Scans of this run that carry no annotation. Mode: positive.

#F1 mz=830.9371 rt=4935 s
184.0729	1
830.9388	100

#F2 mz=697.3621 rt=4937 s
151.1716	4
241.2904	3
311.3035	19
323.3616	100
340.0908	25
553.6208	3
580.7855	19
591.4703	3
612.3929	4
677.8980	3
678.8206	7
680.2083	86
680.8576	3
685.5439	4

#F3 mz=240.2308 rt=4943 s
113.1105	5
124.0697	5
141.1243	26
164.1796	5
178.0958	12
179.1685	7
181.1720	66
182.0595	100
194.2335	64
195.2431	6
198.1894	12
199.2531	8
208.2388	11
222.2785	49

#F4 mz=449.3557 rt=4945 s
86.1166	18
141.1487	88
149.1083	7
150.0820	11
289.1698	48
290.2075	91
291.1860	100
308.2753	34
309.2584	45
339.3349	5
391.2556	6
431.4743	15
432.3294	5
449.3623	29

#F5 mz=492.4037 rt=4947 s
133.1347	11
224.2207	17
357.3073	14
387.9114	12
416.2438	12
431.4191	11
432.9227	17
434.2209	51
447.3147	100
448.1315	17
456.1174	12
474.4347	33
475.3495	38
484.0246	18

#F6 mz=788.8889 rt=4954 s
184.0726	12
284.3300	2
788.8900	100

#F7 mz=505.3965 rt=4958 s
239.2763	17
241.2994	32
269.2599	19
357.2457	26
371.2781	17
379.4179	27
419.7927	26
421.1212	27
447.8214	51
448.5107	26
487.5375	99
488.4485	60
489.2285	23
497.0583	100

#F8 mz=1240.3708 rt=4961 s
286.2768	18
311.1923	17
365.4206	11
517.6003	38
540.4191	24
555.4977	17
971.1066	19
1010.9661	32
1068.2955	54
1069.0371	18
1204.4852	16
1218.2570	13
1222.2733	62
1223.3759	100

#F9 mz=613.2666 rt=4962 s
325.1196	3
340.0327	22
356.1727	6
357.1572	12
358.0642	6
359.0901	4
468.6859	4
496.7158	3
553.5436	4
558.3640	3
577.3574	3
595.0728	15
596.1703	100
597.4778	5

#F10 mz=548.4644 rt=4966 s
270.2163	13
277.2707	14
296.7849	13
306.2187	23
324.3513	14
418.2217	14
422.6542	23
451.4749	15
470.1467	20
490.4876	60
493.3192	14
530.4860	100
531.3806	50
539.1340	14

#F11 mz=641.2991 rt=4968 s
249.2867	3
340.0338	23
342.3383	3
510.5367	2
524.5579	7
605.3862	3
622.8486	17
623.6584	17
624.3637	100

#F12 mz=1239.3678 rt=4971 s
463.4604	17
541.6747	24
697.5321	23
747.4390	40
1058.6027	65
1096.4572	26
1097.1041	52
1154.1567	46
1175.1226	18
1176.8214	48
1179.6233	15
1182.2102	46
1221.4564	100
1222.5992	47

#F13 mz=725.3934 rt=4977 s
339.9966	25
351.4300	81
362.3716	8
364.2967	14
365.3551	14
580.8042	14
608.7260	100
627.6827	14
665.8543	15
666.6368	28
706.9933	17
707.6796	39
708.4852	56
717.2966	15

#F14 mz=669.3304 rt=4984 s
283.2281	5
295.2826	69
296.0145	3
339.9871	25
451.4421	2
469.4594	2
538.6195	4
552.7242	27
584.9166	2
611.7267	3
637.6712	3
650.1997	3
651.5096	25
652.3453	100

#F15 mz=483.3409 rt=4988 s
245.1311	7
277.1511	9
283.3175	8
301.1915	10
311.0833	9
329.1409	59
343.3473	13
399.2375	8
423.1871	31
424.0823	11
425.0780	9
448.3532	9
465.3697	48
466.4294	100

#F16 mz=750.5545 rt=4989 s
327.3311	14
361.3488	23
364.3954	71
387.4075	46
390.3677	80
471.3707	13
563.6292	13
626.9486	18
632.7471	39
692.6718	13
695.5504	14
720.0693	15
732.7100	100
733.6288	32

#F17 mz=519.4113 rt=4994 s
211.2464	15
231.2807	14
235.2791	30
257.2474	15
263.2808	13
389.0779	18
407.1004	27
445.5243	22
459.3322	24
460.2505	15
461.2806	60
501.6842	65
502.7317	100
511.4487	27

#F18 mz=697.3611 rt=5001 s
305.3026	13
311.3349	11
323.3321	79
339.9841	21
437.9892	3
552.5409	9
555.3448	2
561.1310	3
566.8929	3
580.8187	18
612.6539	3
638.6840	2
680.2020	100
692.2845	8

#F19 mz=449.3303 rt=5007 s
86.0952	15
100.1388	14
141.0818	88
142.1046	62
149.0636	8
289.1361	32
290.1552	100
291.1923	79
307.2393	6
308.3778	43
309.2363	28
371.2177	6
431.4922	19
441.4426	5

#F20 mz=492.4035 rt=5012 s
223.9880	8
351.2531	8
363.9290	9
367.2556	14
381.3381	10
432.4710	44
433.2450	12
436.2735	14
447.3575	100
464.2175	10
474.4362	60
475.3699	25
482.9628	11
483.8656	8

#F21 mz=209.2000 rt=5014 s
139.1370	11
149.0255	100
167.0074	52
190.0262	3
191.0682	80

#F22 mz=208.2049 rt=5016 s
207.1941	1
208.0931	1
208.0988	1
208.1687	27
208.2051	100

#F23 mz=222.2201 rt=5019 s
123.0903	5
135.8816	7
138.0783	16
161.9111	6
163.1254	9
163.8129	23
166.1425	17
178.1761	10
179.1257	13
180.1906	19
182.0529	100
186.0912	19
204.1461	46
206.1957	6

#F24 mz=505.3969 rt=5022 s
209.2555	16
295.2825	14
341.2983	13
351.3692	33
408.2655	17
429.2788	15
445.4420	39
447.2097	40
469.5208	15
487.2809	100
487.9600	31
488.5744	18
496.9633	42
497.5755	15

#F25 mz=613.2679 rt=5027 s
340.1313	14
357.1563	5
358.2151	7
359.0635	2
441.1757	3
514.4337	3
552.5821	3
555.6131	7
578.3408	7
594.8822	11
596.2050	100

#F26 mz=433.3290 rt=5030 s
85.0925	47
127.0777	70
141.1170	83
149.0850	23
154.1334	3
273.9934	6
275.1018	100
289.0791	96
293.1609	24
307.1931	23
320.9291	8
322.8632	6
374.9918	3
416.3069	6

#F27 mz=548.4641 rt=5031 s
236.2896	14
237.1542	13
311.2910	18
431.3920	18
436.2582	14
459.4307	21
461.4832	16
463.3021	20
488.3130	23
490.3069	76
530.5928	89
531.5005	100
539.8414	53
540.7298	48

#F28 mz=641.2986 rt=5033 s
249.2021	3
267.3189	44
339.8752	18
583.4086	3
622.8329	7
624.2294	100
625.1653	2

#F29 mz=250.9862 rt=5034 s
167.9949	2
173.8710	1
176.0523	4
223.9758	19
228.0242	1
241.9865	70
250.9867	100

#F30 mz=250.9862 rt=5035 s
107.9211	3
123.0637	13
134.1414	7
149.1383	12
174.9978	12
176.0364	5
180.0625	9
181.2331	15
191.0471	23
205.2036	3
209.1984	6
215.2016	9
233.2589	100
234.0926	9

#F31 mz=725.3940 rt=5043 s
333.3727	26
340.0959	16
351.3861	100
362.3896	8
365.2740	12
580.6667	20
608.7387	77
627.5374	16
665.2361	8
666.5717	36
667.5977	7
669.3211	7
706.8764	16
708.1742	79

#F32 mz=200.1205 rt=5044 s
58.9703	8
84.9277	17
103.1052	17
112.1164	17
115.0328	5
137.1386	7
140.9976	8
159.0618	51
164.0487	31
166.0477	5
182.1748	100
183.1241	74

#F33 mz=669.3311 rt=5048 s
283.2214	4
295.2538	96
340.0655	31
436.2012	4
438.3890	4
467.5128	2
550.8090	2
552.7239	23
568.9679	3
650.9818	16
651.8287	32
652.4415	100

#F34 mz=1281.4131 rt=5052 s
547.6345	37
579.1749	48
944.2613	46
972.0920	38
1029.2466	31
1078.1476	50
1132.3290	43
1196.8323	34
1197.5880	61
1202.5679	49
1222.4354	31
1246.0253	55
1246.7218	34
1263.7126	100

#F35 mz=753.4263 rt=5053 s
340.0114	39
364.2142	30
392.3418	19
393.3214	32
473.5721	19
608.7983	55
636.9009	56
655.6457	25
668.5531	46
694.7489	34
698.5573	18
718.5826	21
735.5496	100
736.5067	43

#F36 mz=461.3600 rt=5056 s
85.1216	43
99.1010	49
113.0777	9
141.1404	79
149.0784	7
155.1795	59
287.8137	3
289.0750	100
289.7439	3
301.8371	3
303.2340	85
307.1786	47
321.2095	36
443.3626	5

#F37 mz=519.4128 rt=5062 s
291.2672	13
294.9828	13
369.0034	15
383.2761	13
384.1444	19
407.2202	15
433.7087	19
435.0101	20
460.5117	13
461.4988	36
484.3102	13
501.5571	100
502.4946	48
503.3269	19

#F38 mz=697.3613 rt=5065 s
309.2694	3
311.3546	13
312.3552	3
323.3979	72
340.0505	25
458.4457	3
546.1914	3
552.7645	5
580.7321	12
599.9177	3
639.5506	11
678.6730	8
680.1769	100
680.8192	3

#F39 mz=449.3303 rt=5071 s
100.1200	13
150.1229	6
151.0401	3
169.1000	4
289.1713	26
290.2410	73
291.1664	100
307.3280	4
308.3061	19
309.2085	25
405.8124	4
420.1407	3
431.5138	10
432.3591	7

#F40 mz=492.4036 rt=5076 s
141.1282	6
323.3054	9
334.2737	8
338.3273	7
380.1789	13
404.2096	6
432.4320	8
434.3315	16
436.3766	6
447.4812	100
456.4212	6
460.2586	7
474.4584	38
475.3832	26

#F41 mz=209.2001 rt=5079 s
139.1261	10
149.0266	100
167.1215	59
182.2077	10
189.9594	4
191.0530	87

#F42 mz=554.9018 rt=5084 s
283.2058	5
297.8966	9
298.8311	10
354.4292	5
419.1447	5
428.2347	6
469.4033	8
470.4207	17
479.1739	5
495.2697	7
497.3742	6
536.5267	36
537.8440	100
538.5090	9

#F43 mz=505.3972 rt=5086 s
297.2778	20
341.0656	14
363.2887	15
368.9434	11
379.4077	12
387.0903	13
445.3181	20
446.5230	15
447.4523	44
478.5422	14
487.5858	100
488.2822	14
489.2309	21
497.0940	75

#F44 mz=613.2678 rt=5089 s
264.1416	2
283.2517	4
340.0130	11
357.0536	7
358.1485	6
496.9053	2
553.4507	4
571.5025	2
594.4280	7
596.1458	100

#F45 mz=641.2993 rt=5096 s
137.1203	3
249.2714	5
267.2730	56
283.2920	5
339.9784	24
510.6776	4
524.7755	8
525.6754	2
554.0240	3
581.4063	4
583.4184	7
622.3108	6
623.6057	25
624.2815	100

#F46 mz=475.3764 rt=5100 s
113.0733	31
289.1110	81
303.1607	52
307.2340	34
317.2290	50
325.2152	17
335.2657	16
415.1406	16
418.4460	16
419.2984	100
444.3034	27
457.3430	64
458.4511	25
459.4600	40

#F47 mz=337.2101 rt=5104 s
106.9863	22
125.1690	18
151.0699	16
211.1905	16
224.2859	7
235.1838	23
237.2637	9
245.9957	10
250.1653	31
253.0344	12
260.9154	8
277.2717	10
295.3090	42
319.3421	100

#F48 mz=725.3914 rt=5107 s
333.4024	31
340.0122	20
351.3880	100
364.2993	17
365.1680	12
608.7498	73
627.5908	30
666.4874	42
667.5839	24
681.5287	11
707.1583	15
708.2388	84
709.3087	16
717.1797	12

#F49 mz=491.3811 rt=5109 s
207.1149	28
253.2284	20
270.2851	46
343.0739	22
365.4022	27
370.9388	24
378.7621	23
406.0290	35
434.2552	35
435.1270	54
455.1429	36
473.4908	96
474.4127	100
482.9549	45

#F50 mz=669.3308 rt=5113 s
277.2389	12
283.3084	8
295.2885	91
295.9130	3
311.3407	8
339.3054	4
339.9778	25
436.0577	5
552.5889	12
609.5218	3
611.6437	3
650.7156	15
651.7599	27
652.3925	100

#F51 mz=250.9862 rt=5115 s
176.0525	4
223.9760	28
233.1172	2
241.9863	100
250.9865	73

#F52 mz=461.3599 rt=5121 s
83.1000	6
85.0931	43
99.1063	40
113.1121	8
141.1123	89
149.0168	12
155.0558	74
287.9730	5
289.1159	100
303.1003	93
307.2237	39
321.2209	33
403.2223	4
443.3168	4

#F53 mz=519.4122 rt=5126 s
264.0668	22
301.2186	21
311.1851	36
379.3420	25
384.1931	23
387.4226	23
393.3792	28
433.4847	40
460.0385	38
461.4617	30
462.0952	21
463.2238	33
501.5355	100
502.4616	85

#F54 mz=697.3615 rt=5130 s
305.3600	23
312.3778	6
323.3243	100
340.0015	27
552.6936	9
573.6410	6
580.6592	18
599.7248	4
637.6273	6
638.9120	4
639.5239	5
678.8410	14
679.7556	23
680.4434	97

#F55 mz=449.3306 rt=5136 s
99.0847	35
141.1165	92
142.1392	88
151.1293	9
289.2267	31
290.1813	100
291.1312	99
307.2660	6
308.1380	29
309.2568	44
390.1344	8
391.1748	7
431.3526	12
432.4644	8

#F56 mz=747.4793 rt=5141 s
184.1867	2
301.2038	21
469.3672	100
470.1704	3
579.9867	2
606.5491	7
621.5839	2
635.5444	2
704.3855	4
720.6964	2
729.6782	4

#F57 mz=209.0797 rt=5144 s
139.1734	9
148.9860	100
167.0196	50
191.0097	77

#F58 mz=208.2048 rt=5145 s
100.1117	1
208.2050	100

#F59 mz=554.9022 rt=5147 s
255.1397	3
270.2454	5
309.2011	3
354.4084	3
469.2656	7
470.3823	18
481.4004	2
495.5088	5
511.0962	3
513.2245	3
519.3563	3
536.6656	18
537.8839	100
538.6086	5

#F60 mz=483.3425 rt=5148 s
329.2274	41
343.2800	29
399.1224	45
423.2760	26
424.3050	25
425.1752	30
465.4109	68
466.4278	100
467.1945	15

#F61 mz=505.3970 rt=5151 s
175.1959	31
264.9796	20
268.2124	27
305.1859	13
312.2721	17
345.9094	13
371.2080	20
429.4554	16
445.9212	45
447.3648	13
461.9370	28
487.3036	100
488.3795	36
496.9445	51

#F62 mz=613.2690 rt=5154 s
239.2599	25
265.1771	4
339.9549	15
357.1682	4
358.0578	5
483.3667	2
502.2205	4
555.2991	5
577.5489	5
578.4113	3
594.9691	8
596.1238	100
600.2639	3
604.5846	3

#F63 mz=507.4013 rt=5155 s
97.1352	77
197.0246	77
371.1583	100
393.1676	75

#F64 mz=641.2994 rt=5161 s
267.3025	49
340.0577	24
423.4181	2
524.7979	5
581.5270	3
606.7321	2
622.2914	6
623.0124	4
624.2278	100

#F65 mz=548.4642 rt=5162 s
231.0387	12
279.3239	11
306.2016	12
412.9996	17
437.2871	16
462.5302	12
475.2934	18
488.2157	42
490.4608	86
493.8793	19
513.0538	11
530.4830	60
531.4765	100
541.0775	18

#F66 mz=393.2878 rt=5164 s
72.0998	6
113.1251	20
149.1027	36
150.0901	53
151.0732	19
167.1366	9
262.3077	6
263.3242	10
280.2811	44
281.1723	59
308.9631	8
335.2122	9
375.4164	37
376.4189	100

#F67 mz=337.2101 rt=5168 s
95.0277	18
149.1649	15
179.1243	46
233.2937	16
249.2945	23
277.2184	51
278.2871	15
281.2208	16
291.3113	50
293.2937	22
301.2963	24
319.3969	100
320.3089	45
328.7372	37

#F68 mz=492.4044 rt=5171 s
236.2829	14
270.3247	58
307.3049	39
339.3090	15
352.2158	14
379.2572	12
380.1992	11
432.4707	14
434.1166	12
447.4589	100
464.5015	14
474.5268	45
475.3063	99
483.8285	34

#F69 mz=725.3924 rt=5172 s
333.3758	23
340.0928	15
351.2911	87
364.2860	9
365.3807	17
475.3940	8
578.6063	8
608.7106	85
627.7355	23
666.5632	39
706.0953	8
707.1229	16
708.1663	100
717.0381	12

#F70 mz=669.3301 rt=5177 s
125.0421	3
277.3096	9
295.2416	96
311.3078	5
312.3737	3
340.0851	33
359.3027	3
436.0434	4
550.8306	3
552.6422	26
584.0583	3
649.5593	2
651.5352	32
652.2870	100

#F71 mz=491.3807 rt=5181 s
179.0680	13
269.9802	33
307.1779	25
333.2771	13
406.2491	20
407.3198	12
415.3716	12
431.3857	13
434.1532	20
435.3648	13
460.3481	13
473.5570	100
474.4187	79
475.1766	24

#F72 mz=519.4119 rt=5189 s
179.0846	43
183.1512	15
240.9937	15
253.1558	18
255.3120	26
343.2483	24
371.1683	21
382.9456	21
434.1372	23
443.2394	50
459.4998	49
461.1850	29
462.1443	35
502.4211	100

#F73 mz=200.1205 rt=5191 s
57.0013	25
100.1395	34
137.0302	15
141.0447	8
154.1093	55
155.0344	9
156.0771	4
158.1808	7
159.0746	46
159.8907	10
165.2063	23
168.1111	6
182.2230	82
183.1398	100

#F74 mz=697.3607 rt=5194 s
209.2320	4
305.3369	32
323.3279	100
340.0427	32
352.9590	3
567.2949	4
573.5640	4
580.6671	13
599.6631	5
639.3315	11
678.6397	5
679.7432	53
680.4117	99
688.7698	5

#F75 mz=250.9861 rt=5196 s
115.8379	2
167.9937	2
176.0513	3
223.9762	21
241.9865	71
250.9866	100

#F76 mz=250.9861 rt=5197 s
95.1072	11
107.9648	7
152.1323	9
175.1838	18
176.1353	15
180.1248	7
182.1723	6
191.1568	19
195.2013	7
205.0967	14
209.2194	12
215.0331	8
233.2438	100
234.2155	10

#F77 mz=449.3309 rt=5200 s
85.0961	30
100.1312	13
141.1287	88
142.1228	57
143.1295	21
289.0181	36
290.1873	100
291.2399	84
307.3400	10
308.2432	27
309.1753	41
431.4763	5
432.2445	7
433.2050	7

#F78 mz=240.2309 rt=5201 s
139.1694	7
154.1877	14
164.1911	8
168.1838	9
179.0481	11
180.1592	62
181.1752	100
182.0743	75
183.1615	10
194.2069	51
198.2264	9
212.2245	9
222.1510	52
223.2422	35

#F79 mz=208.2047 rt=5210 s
182.1904	1
208.2050	100

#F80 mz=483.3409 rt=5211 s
227.1189	23
329.2539	44
330.3389	12
343.3059	24
397.9566	12
398.9444	15
423.3081	19
465.3454	100
466.4425	73
467.3803	23
475.1231	15

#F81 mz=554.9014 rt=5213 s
257.2314	3
297.3419	9
313.0680	2
409.4022	3
414.3460	3
438.9110	3
469.3759	5
470.3499	26
495.3136	5
497.3432	7
519.5039	5
536.6914	19
537.8663	100
538.5004	6

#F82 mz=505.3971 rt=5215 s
199.1375	12
263.3254	21
369.1001	15
397.4187	14
400.4281	16
413.0981	14
421.0670	28
445.4194	30
455.8679	15
478.5858	16
487.6879	100
494.2795	17
496.3871	26
497.2297	47

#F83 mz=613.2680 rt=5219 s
239.2314	35
340.0121	25
347.3400	5
355.9633	7
357.2326	10
358.2004	8
470.3503	7
528.2201	6
553.3900	6
555.3474	7
567.0411	5
594.6599	7
595.6448	28
596.3925	100

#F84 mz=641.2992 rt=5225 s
249.2342	2
267.2687	52
340.0979	20
524.6082	6
525.5294	3
583.2990	3
622.7000	9
624.2108	100

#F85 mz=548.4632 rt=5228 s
179.0433	10
238.2030	8
270.1448	14
418.2835	15
463.4406	12
487.2685	9
488.3248	19
489.3313	28
490.3710	20
506.3438	15
530.5359	76
531.3596	100
532.3204	22
540.8519	39

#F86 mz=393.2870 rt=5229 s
149.0388	40
150.0164	36
151.0633	32
155.1857	9
168.1186	8
169.0790	11
262.2408	10
263.2231	9
279.0435	13
280.2364	33
281.2754	69
335.1894	11
375.3254	45
376.2969	100

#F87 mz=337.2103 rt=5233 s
127.0383	5
149.1669	8
157.1830	5
165.1703	3
193.2484	9
211.0816	4
219.1465	6
237.1227	12
277.0870	10
293.2491	6
294.1457	4
319.2672	27
327.7825	9
337.2152	100

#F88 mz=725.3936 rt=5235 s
333.3467	26
340.0162	17
351.3482	100
364.2892	21
365.3487	18
578.4934	9
601.6647	10
608.7827	79
627.6678	24
666.5735	73
667.6956	12
706.8964	37
708.2276	79
709.0668	9

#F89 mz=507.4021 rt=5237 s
167.9943	100
377.4643	81
393.9710	71
465.4877	79

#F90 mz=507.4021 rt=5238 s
271.2446	49
319.1053	29
351.1873	31
371.2297	44
395.1465	45
422.1862	65
422.8954	41
447.4005	37
448.3846	37
451.0233	48
477.2236	29
489.5000	100
490.5852	45
491.3887	24

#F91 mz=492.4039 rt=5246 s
175.1968	10
241.1120	7
356.3094	7
424.8669	8
432.0457	9
433.3416	12
434.2497	25
447.3771	56
456.4549	9
467.9185	9
474.3905	45
475.2712	18
476.5723	8
492.4083	100

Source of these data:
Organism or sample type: Homo sapiens
Instrument: LTQ Orbitrap Velos
Study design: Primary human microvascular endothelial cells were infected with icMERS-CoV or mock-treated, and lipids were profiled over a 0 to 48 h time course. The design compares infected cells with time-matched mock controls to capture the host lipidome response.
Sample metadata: extract: MPLEx chloroform phase (lipids); treatment: icMERS-CoV infection; material: primary human microvascular endothelial cells; time: 36 h; method: lipidomics, positive mode, HSS T3 column, LTQ Orbitrap Velos
Dataset: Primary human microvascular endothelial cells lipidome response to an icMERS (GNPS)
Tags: omics, lipidomics, MERS-CoV
MassIVE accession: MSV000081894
